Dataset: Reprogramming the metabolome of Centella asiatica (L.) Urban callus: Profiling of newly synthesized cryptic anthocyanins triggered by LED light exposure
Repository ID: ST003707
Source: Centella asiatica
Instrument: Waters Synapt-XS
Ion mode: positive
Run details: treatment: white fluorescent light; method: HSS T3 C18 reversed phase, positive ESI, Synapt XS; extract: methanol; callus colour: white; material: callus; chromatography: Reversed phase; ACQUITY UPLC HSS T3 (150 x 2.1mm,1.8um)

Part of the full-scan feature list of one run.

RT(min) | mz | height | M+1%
10.15 | 214.106 | 3.7e2 | -
10.15 | 439.282 | 3.0e2 | -
10.15 | 1356.542 | 2.4e2 | -
10.15 | 354.319 | 2.1e2 | -
10.16 | 522.176 | 6.8e2 | -
10.16 | 513.176 | 4.8e2 | -
10.16 | 403.208 | 4.1e2 | -
10.16 | 513.196 | 3.8e2 | -
10.16 | 691.282 | 3.5e2 | -
10.16 | 1113.533 | 6.2e2 | 56
10.16 | 330.140 | 6.0e2 | -
10.16 | 383.183 | 5.8e2 | -
10.16 | 217.106 | 3.7e2 | -
10.16 | 444.236 | 3.5e2 | -
10.16 | 705.251 | 2.6e2 | -
10.16 | 235.118 | 2.6e2 | -
10.16 | 705.265 | 2.5e2 | -
10.16 | 548.682 | 2.2e2 | -
10.16 | 280.123 | 3.0e2 | -
10.16 | 1114.561 | 2.4e2 | -
10.16 | 619.237 | 2.2e2 | -
10.16 | 442.311 | 2.1e2 | -
10.17 | 691.268 | 2.1e2 | -
10.17 | 447.260 | 2.6e2 | -
10.17 | 455.172 | 2.1e2 | -
10.18 | 600.196 | 5.8e2 | 24
10.18 | 535.158 | 4.0e2 | 28
10.18 | 247.190 | 3.6e2 | -
10.18 | 916.430 | 5.7e2 | -
10.18 | 639.187 | 2.5e2 | 43
10.19 | 618.212 | 7.0e2 | -
10.19 | 634.223 | 2.1e2 | -
10.19 | 195.084 | 5.5e2 | -
10.19 | 551.260 | 2.1e2 | -
10.20 | 729.341 | 2.5e2 | 36
10.20 | 351.152 | 5.0e2 | -
10.20 | 711.317 | 3.9e2 | 45
10.20 | 533.238 | 3.6e2 | -
10.20 | 505.164 | 2.8e2 | 72
10.20 | 712.341 | 2.2e2 | -
10.21 | 946.443 | 3.2e2 | 52
10.21 | 354.315 | 2.5e2 | -
10.21 | 947.461 | 2.5e2 | 40
10.21 | 435.204 | 2.5e2 | 41
10.21 | 553.189 | 2.3e2 | -
10.22 | 439.328 | 2.1e2 | 41
10.22 | 615.318 | 2.1e2 | -
10.22 | 419.208 | 4.8e2 | -
10.22 | 917.454 | 4.1e2 | -
10.22 | 343.147 | 3.2e2 | -
10.22 | 689.266 | 2.8e2 | -
10.23 | 553.182 | 3.7e2 | 38
10.23 | 522.265 | 3.2e2 | -
10.23 | 535.163 | 2.4e2 | -
10.23 | 535.141 | 2.3e2 | -
10.24 | 565.160 | 3.1e2 | -
10.24 | 280.128 | 2.5e2 | -
10.24 | 527.220 | 2.2e2 | -
10.24 | 187.146 | 2.1e2 | -
10.24 | 371.181 | 2.9e2 | -
10.24 | 434.234 | 2.6e2 | 43
10.25 | 565.177 | 3.8e2 | 38
10.25 | 186.072 | 3.2e2 | -
10.25 | 178.071 | 2.6e2 | -
10.25 | 633.259 | 2.5e2 | 57
10.25 | 434.240 | 2.4e2 | 42
10.25 | 317.093 | 2.3e2 | -
10.25 | 633.279 | 2.8e2 | -
10.25 | 934.413 | 5.7e2 | 44
10.25 | 935.390 | 2.4e2 | 44
10.25 | 337.125 | 2.4e2 | -
10.26 | 934.431 | 4.3e2 | 58
10.26 | 587.197 | 2.6e2 | -
10.26 | 195.085 | 5.0e2 | -
10.26 | 499.168 | 4.4e2 | -
10.27 | 639.196 | 3.4e2 | -
10.27 | 587.188 | 3.3e2 | -
10.27 | 553.332 | 2.6e2 | -
10.27 | 389.199 | 2.8e2 | -
10.27 | 171.165 | 2.4e2 | -
10.27 | 195.082 | 3.6e2 | -
10.27 | 319.110 | 3.4e2 | -
10.28 | 917.418 | 2.9e2 | -
10.28 | 689.267 | 5.0e2 | 22
10.28 | 389.192 | 3.1e2 | 42
10.28 | 917.434 | 3.5e2 | -
10.29 | 527.230 | 2.3e2 | 44
10.29 | 619.224 | 2.3e2 | -
10.31 | 401.197 | 3.8e2 | -
10.31 | 589.245 | 3.2e2 | -
10.31 | 417.201 | 2.3e2 | -
10.31 | 719.313 | 4.9e2 | 62
10.31 | 719.342 | 3.7e2 | -
10.31 | 354.321 | 2.4e2 | -
10.32 | 720.337 | 3.2e2 | -
10.32 | 200.005 | 2.4e2 | -
10.32 | 619.274 | 4.4e2 | -
10.32 | 419.205 | 3.4e2 | 41
10.32 | 535.160 | 3.3e2 | -
10.32 | 224.149 | 3.0e2 | -
10.32 | 689.254 | 2.4e2 | -
10.33 | 620.261 | 3.5e2 | -
10.33 | 619.250 | 4.8e2 | -
10.33 | 688.298 | 2.3e2 | -
10.34 | 303.112 | 3.9e2 | -
10.35 | 369.160 | 2.3e2 | -
10.36 | 916.437 | 5.3e2 | -
10.36 | 181.067 | 2.3e2 | -
10.36 | 319.111 | 6.5e2 | -
10.37 | 500.179 | 2.6e2 | 20
10.37 | 917.428 | 2.6e2 | -
10.37 | 569.214 | 5.3e2 | 40
10.37 | 916.408 | 5.1e2 | 45
10.37 | 307.125 | 2.7e2 | -
10.37 | 321.137 | 2.3e2 | -
10.38 | 247.190 | 4.9e2 | -
10.38 | 718.327 | 8.0e2 | 36
10.38 | 718.313 | 8.0e2 | 37
10.38 | 622.271 | 3.8e2 | -
10.38 | 569.237 | 3.2e2 | -
10.38 | 553.338 | 2.4e2 | -
10.38 | 627.228 | 2.8e2 | 57
10.38 | 617.342 | 2.4e2 | -
10.39 | 595.357 | 2.7e2 | -
10.39 | 601.212 | 2.5e2 | -
10.39 | 171.165 | 2.5e2 | -
10.40 | 523.166 | 2.3e2 | 46
10.40 | 551.322 | 3.0e2 | 18
10.41 | 535.164 | 3.0e2 | -
10.41 | 634.225 | 2.8e2 | -
10.41 | 639.188 | 2.2e2 | -
10.42 | 619.259 | 5.4e2 | -
10.42 | 417.192 | 5.1e2 | 28
10.42 | 815.345 | 3.8e2 | 64
10.42 | 351.153 | 3.3e2 | -
10.42 | 369.157 | 2.8e2 | -
10.42 | 435.209 | 2.5e2 | -
10.42 | 797.332 | 2.4e2 | 48
10.42 | 855.345 | 2.4e2 | 54
10.42 | 815.368 | 3.9e2 | -
10.42 | 369.165 | 3.7e2 | -
10.42 | 200.007 | 2.3e2 | -
10.43 | 620.261 | 2.2e2 | -
10.43 | 379.232 | 3.6e2 | -
10.43 | 856.772 | 2.2e2 | -
10.44 | 856.259 | 3.2e2 | -
10.44 | 548.158 | 3.3e2 | -
10.44 | 466.286 | 2.5e2 | 39
10.45 | 178.074 | 7.0e2 | -
10.45 | 600.192 | 3.4e2 | -
10.45 | 1255.406 | 3.0e2 | -
10.45 | 637.266 | 2.9e2 | -
10.45 | 889.375 | 2.3e2 | -
10.45 | 445.303 | 2.3e2 | -
10.45 | 589.251 | 2.7e2 | -
10.45 | 1250.425 | 2.6e2 | -
10.45 | 171.167 | 2.3e2 | -
10.45 | 1250.453 | 2.3e2 | 62
10.45 | 455.160 | 7.2e2 | -
10.45 | 186.073 | 4.6e2 | -
10.45 | 637.276 | 2.2e2 | -
10.45 | 589.239 | 2.2e2 | 43
10.46 | 369.112 | 2.3e2 | -
10.46 | 639.189 | 7.5e2 | -
10.46 | 236.115 | 5.3e2 | -
10.46 | 261.085 | 3.4e2 | -
10.46 | 1255.367 | 2.6e2 | -
10.46 | 441.215 | 2.5e2 | -
10.46 | 181.066 | 7.3e2 | -
10.46 | 1255.419 | 2.5e2 | 53
10.46 | 204.085 | 2.5e2 | -
10.46 | 779.259 | 2.3e2 | -
10.47 | 600.192 | 3.6e2 | -
10.47 | 419.203 | 3.5e2 | -
10.47 | 1256.404 | 2.4e2 | -
10.47 | 371.182 | 2.3e2 | -
10.48 | 639.192 | 6.6e2 | -
10.48 | 619.210 | 4.0e2 | -
10.48 | 640.210 | 2.2e2 | -
10.48 | 354.319 | 2.9e2 | -
10.48 | 1235.443 | 6.3e2 | -
10.49 | 428.302 | 4.2e2 | -
10.49 | 635.235 | 3.6e2 | -
10.49 | 224.149 | 2.8e2 | -
10.49 | 369.105 | 2.4e2 | -
10.50 | 509.139 | 2.5e2 | -
10.50 | 398.208 | 4.6e2 | -
10.51 | 441.213 | 6.4e2 | 24
10.51 | 436.259 | 4.7e2 | -
10.51 | 267.146 | 2.3e2 | -
10.51 | 548.162 | 2.3e2 | 57
10.51 | 535.158 | 3.7e2 | 31
10.51 | 543.199 | 2.2e2 | -
10.52 | 527.223 | 6.0e2 | -
10.52 | 419.210 | 3.5e2 | -
10.52 | 580.396 | 2.5e2 | -
10.53 | 522.264 | 4.7e2 | -
10.53 | 828.259 | 2.3e2 | 88
10.54 | 455.265 | 4.0e2 | -
10.54 | 364.221 | 2.5e2 | -
10.54 | 475.179 | 3.6e2 | 26
10.54 | 573.217 | 2.6e2 | -
10.54 | 354.321 | 2.3e2 | -
10.54 | 401.188 | 2.1e2 | -
10.55 | 280.123 | 3.2e2 | -
10.55 | 371.183 | 3.7e2 | -
10.56 | 374.205 | 3.5e2 | 32
10.56 | 187.144 | 2.2e2 | -
10.56 | 718.324 | 2.6e2 | 42
10.56 | 219.120 | 3.2e2 | -
10.56 | 354.313 | 2.5e2 | -
10.57 | 607.153 | 4.7e2 | -
10.57 | 603.207 | 4.3e2 | 24
10.57 | 224.149 | 3.5e2 | -
10.57 | 171.165 | 2.8e2 | -
10.57 | 607.163 | 4.5e2 | 50
10.57 | 1170.401 | 2.2e2 | -
10.57 | 1169.327 | 4.3e2 | 78
10.57 | 581.380 | 2.1e2 | -
10.58 | 1170.359 | 3.1e2 | 39
10.58 | 580.384 | 6.8e2 | -
10.58 | 1169.363 | 4.9e2 | 64
10.58 | 321.107 | 4.4e2 | -
10.59 | 357.130 | 7.5e2 | -
10.59 | 407.123 | 3.1e2 | -
10.59 | 181.068 | 2.9e2 | -
10.59 | 313.137 | 2.5e2 | -
10.59 | 339.114 | 2.1e2 | -
10.59 | 603.217 | 3.2e2 | -
10.59 | 535.156 | 2.6e2 | -
10.59 | 341.173 | 2.1e2 | -
10.59 | 592.445 | 3.4e2 | -
10.60 | 914.418 | 4.0e2 | -
10.60 | 473.320 | 3.2e2 | -
10.61 | 200.006 | 2.9e2 | -
10.61 | 446.314 | 4.8e2 | -
10.62 | 224.151 | 2.7e2 | -
10.62 | 417.186 | 2.5e2 | -
10.62 | 409.246 | 2.1e2 | -
10.65 | 174.145 | 2.2e2 | -
10.65 | 187.144 | 2.2e2 | -
10.65 | 401.195 | 2.8e2 | -
10.65 | 914.404 | 3.3e2 | -
10.65 | 527.218 | 3.1e2 | -
10.66 | 545.216 | 7.8e2 | 28
10.66 | 417.196 | 3.4e2 | -
10.66 | 915.394 | 2.6e2 | 54
10.66 | 915.423 | 2.5e2 | -
10.66 | 527.205 | 2.4e2 | -
10.66 | 177.072 | 4.6e2 | -
10.66 | 632.233 | 2.6e2 | 36
10.66 | 535.163 | 2.4e2 | -
10.66 | 417.180 | 2.2e2 | -
10.67 | 437.150 | 6.2e2 | 28
10.67 | 497.192 | 3.1e2 | 25
10.67 | 515.205 | 2.5e2 | 44
10.67 | 631.213 | 5.5e2 | -
10.67 | 546.212 | 2.3e2 | -
10.70 | 195.121 | 3.2e2 | -
10.70 | 354.317 | 3.0e2 | -
10.70 | 504.247 | 2.1e2 | -
10.70 | 481.151 | 5.3e2 | -
10.71 | 189.110 | 2.7e2 | -
10.71 | 547.229 | 2.5e2 | -
10.71 | 357.118 | 2.1e2 | -
10.71 | 497.160 | 7.6e2 | -
10.71 | 481.158 | 3.8e2 | -
10.72 | 479.148 | 7.7e2 | -
10.72 | 231.123 | 4.1e2 | -
10.72 | 267.098 | 2.8e2 | -
10.72 | 467.186 | 2.7e2 | -
10.72 | 847.361 | 2.6e2 | 43
10.72 | 290.113 | 8.0e2 | -
10.72 | 231.072 | 4.8e2 | -
10.72 | 273.140 | 3.8e2 | -
10.72 | 249.084 | 2.8e2 | -
10.72 | 321.106 | 2.8e2 | -
10.72 | 538.189 | 2.1e2 | -
10.72 | 451.142 | 7.8e2 | 23
10.72 | 273.136 | 3.7e2 | -
10.72 | 417.193 | 3.0e2 | -
10.73 | 468.303 | 3.7e2 | -
10.73 | 474.241 | 2.4e2 | -
10.73 | 224.148 | 2.9e2 | -
10.73 | 387.136 | 4.2e2 | -
10.74 | 388.222 | 3.6e2 | -
10.74 | 555.170 | 2.8e2 | 49
10.74 | 437.162 | 2.5e2 | -
10.74 | 535.157 | 2.2e2 | -
10.75 | 387.145 | 4.6e2 | -
10.75 | 354.313 | 2.4e2 | -
10.75 | 636.469 | 2.4e2 | 30
10.75 | 303.075 | 3.6e2 | -
10.76 | 599.316 | 2.2e2 | 54
10.77 | 247.190 | 5.9e2 | -
10.77 | 577.340 | 3.0e2 | -
10.77 | 465.172 | 2.2e2 | -
10.77 | 431.225 | 2.1e2 | -
10.77 | 599.327 | 2.6e2 | -
10.78 | 280.120 | 3.1e2 | -
10.78 | 417.197 | 2.1e2 | -
10.79 | 354.317 | 2.5e2 | -
10.79 | 617.331 | 2.5e2 | 46
10.80 | 351.120 | 4.4e2 | -
10.80 | 601.338 | 3.5e2 | -
10.80 | 601.326 | 3.4e2 | 24
10.80 | 354.311 | 3.0e2 | -
10.80 | 615.306 | 4.4e2 | -
10.80 | 615.329 | 4.1e2 | -
10.80 | 561.342 | 2.5e2 | 34
10.80 | 309.236 | 3.3e2 | -
10.80 | 601.347 | 2.9e2 | -
10.80 | 465.175 | 2.8e2 | -
10.81 | 325.137 | 3.0e2 | -
10.81 | 615.316 | 5.3e2 | -
10.82 | 343.146 | 2.9e2 | -
10.82 | 224.152 | 2.6e2 | -
10.82 | 171.165 | 5.4e2 | -
10.82 | 546.222 | 4.4e2 | 45
10.82 | 351.138 | 2.2e2 | -
10.83 | 653.232 | 3.7e2 | -
10.83 | 195.083 | 6.6e2 | -
10.83 | 1283.451 | 2.7e2 | -
10.84 | 669.339 | 2.4e2 | -
10.84 | 653.208 | 6.0e2 | -
10.84 | 401.195 | 3.5e2 | -
10.84 | 455.164 | 2.7e2 | -
10.85 | 664.354 | 3.6e2 | 45
10.85 | 1283.409 | 3.2e2 | 67
10.85 | 654.198 | 2.3e2 | -
10.85 | 669.312 | 3.9e2 | -
10.85 | 439.154 | 3.3e2 | -
10.85 | 1283.435 | 2.7e2 | 92
10.85 | 495.173 | 2.2e2 | -
10.86 | 587.234 | 6.7e2 | -
10.86 | 632.220 | 6.8e2 | -
10.86 | 280.124 | 2.2e2 | -
10.86 | 587.225 | 7.1e2 | -
10.88 | 643.303 | 3.6e2 | -
10.88 | 354.321 | 2.4e2 | -
10.88 | 351.127 | 2.6e2 | -
10.88 | 567.197 | 2.3e2 | -
10.89 | 247.192 | 5.0e2 | -
10.89 | 249.134 | 4.0e2 | -
10.89 | 401.197 | 3.1e2 | -
10.89 | 529.214 | 2.6e2 | -
10.89 | 639.300 | 3.5e2 | 34
10.89 | 417.186 | 2.5e2 | 39
10.89 | 640.295 | 2.1e2 | -
10.90 | 420.215 | 2.4e2 | 30
10.91 | 613.288 | 3.3e2 | 48
10.91 | 420.206 | 3.3e2 | -
10.91 | 601.327 | 2.2e2 | -
10.92 | 354.319 | 3.1e2 | -
10.92 | 503.267 | 2.7e2 | -
10.92 | 664.355 | 2.2e2 | -
10.92 | 321.144 | 6.9e2 | -
10.92 | 669.315 | 3.9e2 | 34
10.92 | 601.339 | 2.5e2 | -
10.92 | 417.195 | 2.3e2 | 34
10.93 | 579.358 | 3.0e2 | -
10.93 | 420.213 | 3.0e2 | -
10.93 | 339.155 | 2.2e2 | -
10.93 | 321.141 | 5.9e2 | -
10.93 | 428.301 | 4.8e2 | -
10.94 | 447.320 | 5.5e2 | 22
10.94 | 482.283 | 5.3e2 | -
10.94 | 527.296 | 2.5e2 | -
10.95 | 442.285 | 3.0e2 | -
10.95 | 481.285 | 2.8e2 | -
10.95 | 195.086 | 2.6e2 | -
10.95 | 341.165 | 2.5e2 | -
10.95 | 461.293 | 2.2e2 | -
10.96 | 341.150 | 2.3e2 | -
10.96 | 215.185 | 5.9e2 | -
10.96 | 171.166 | 3.0e2 | -
10.97 | 187.144 | 2.3e2 | -
10.97 | 653.215 | 2.3e2 | -
10.97 | 345.263 | 2.2e2 | -
10.98 | 615.324 | 4.7e2 | 33
10.98 | 631.228 | 2.3e2 | -
10.98 | 354.321 | 2.1e2 | -
10.99 | 523.159 | 3.0e2 | 32
11.01 | 838.434 | 2.3e2 | -
11.01 | 837.415 | 4.4e2 | 48
11.01 | 523.150 | 2.4e2 | -
11.01 | 495.175 | 5.6e2 | 41
11.02 | 653.206 | 5.5e2 | 33
11.02 | 527.206 | 2.2e2 | -
11.02 | 648.252 | 7.7e2 | 43
11.02 | 579.363 | 4.7e2 | -
11.03 | 545.217 | 6.0e2 | -
11.03 | 579.354 | 5.5e2 | 43
11.03 | 653.216 | 5.5e2 | 30
11.03 | 236.111 | 2.9e2 | -
11.03 | 649.242 | 2.4e2 | -
11.03 | 455.162 | 2.4e2 | -
11.03 | 1283.431 | 2.1e2 | -
11.04 | 653.198 | 5.4e2 | 34
11.04 | 437.148 | 4.8e2 | -
